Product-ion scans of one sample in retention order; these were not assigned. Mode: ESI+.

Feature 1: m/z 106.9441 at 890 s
78.999 (82), 84.017 (225), 88.932 (999), 89.941 (70), 93.022 (438), 96.012 (104), 106.943 (327)

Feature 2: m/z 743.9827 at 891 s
140.972 (260), 332.934 (173), 333.953 (157), 345.233 (182), 349.840 (157), 373.957 (157), 435.988 (219), 520.800 (165), 539.894 (182), 556.874 (178), 572.210 (190), 580.786 (182), 582.023 (442), 603.250 (161), 635.241 (210), 664.931 (194), 679.756 (194), 683.047 (194), 701.970 (979), 703.956 (314), 704.975 (169), 743.984 (999)

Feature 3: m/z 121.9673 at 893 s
75.987 (109), 79.022 (94), 81.073 (78), 81.942 (142), 84.967 (99), 88.025 (291), 93.023 (83), 97.029 (78), 102.972 (91), 103.956 (283), 104.011 (71), 105.068 (152), 106.013 (157), 107.020 (91), 107.955 (76), 109.940 (66), 116.963 (83), 118.950 (61), 121.967 (999)

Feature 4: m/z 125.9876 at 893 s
78.998 (42), 81.035 (39), 84.939 (58), 84.961 (999), 85.965 (29), 89.941 (41), 93.022 (30), 99.004 (60), 102.972 (130), 103.024 (45), 109.029 (32), 115.946 (45), 115.965 (41), 116.930 (31), 117.933 (42), 120.976 (35), 125.987 (32)

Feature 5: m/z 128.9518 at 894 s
88.039 (94), 88.969 (92), 96.962 (105), 97.010 (108), 101.934 (97), 102.926 (108), 108.033 (108), 111.080 (288), 116.973 (92), 118.945 (108), 127.048 (32), 128.952 (999)

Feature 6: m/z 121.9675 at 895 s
79.055 (90), 80.947 (31), 84.958 (30), 88.025 (51), 95.052 (29), 113.960 (80), 119.016 (66), 120.023 (41), 121.968 (999)

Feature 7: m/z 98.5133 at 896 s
78.000 (130), 80.941 (93), 82.996 (55), 84.956 (55), 86.075 (32), 87.006 (999), 88.025 (64), 90.954 (63), 93.020 (49), 96.010 (679)

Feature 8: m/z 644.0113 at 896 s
83.022 (67), 134.909 (96), 246.904 (91), 280.768 (69), 300.059 (67), 349.720 (105), 366.788 (89), 374.963 (67), 381.737 (67), 443.135 (62), 456.377 (81), 456.913 (62), 472.898 (77), 477.391 (72), 481.455 (110), 482.245 (98), 501.500 (91), 559.271 (98), 567.737 (115), 578.245 (77), 631.664 (77), 644.009 (999)

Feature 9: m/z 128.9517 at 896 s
82.939 (117), 88.952 (76), 97.009 (117), 100.031 (123), 100.948 (132), 103.044 (104), 106.946 (98), 110.933 (110), 111.050 (98), 112.112 (117), 115.966 (98), 117.038 (113), 118.951 (85), 125.962 (117), 128.952 (999)

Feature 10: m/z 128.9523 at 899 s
77.945 (99), 80.949 (108), 81.016 (47), 83.086 (81), 84.959 (147), 87.023 (84), 88.970 (50), 112.990 (41), 113.914 (88), 127.075 (81), 128.953 (999)

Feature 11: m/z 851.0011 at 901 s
102.975 (68), 175.989 (115), 232.919 (74), 236.957 (97), 266.927 (146), 319.001 (84), 319.937 (259), 337.935 (68), 363.949 (70), 431.939 (109), 436.952 (72), 501.970 (82), 543.969 (107), 563.958 (121), 613.129 (78), 675.992 (152), 676.987 (70), 695.987 (70), 749.627 (107), 788.020 (72), 807.999 (999), 809.012 (164)

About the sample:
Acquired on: maXis 4G
Run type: blank
Study: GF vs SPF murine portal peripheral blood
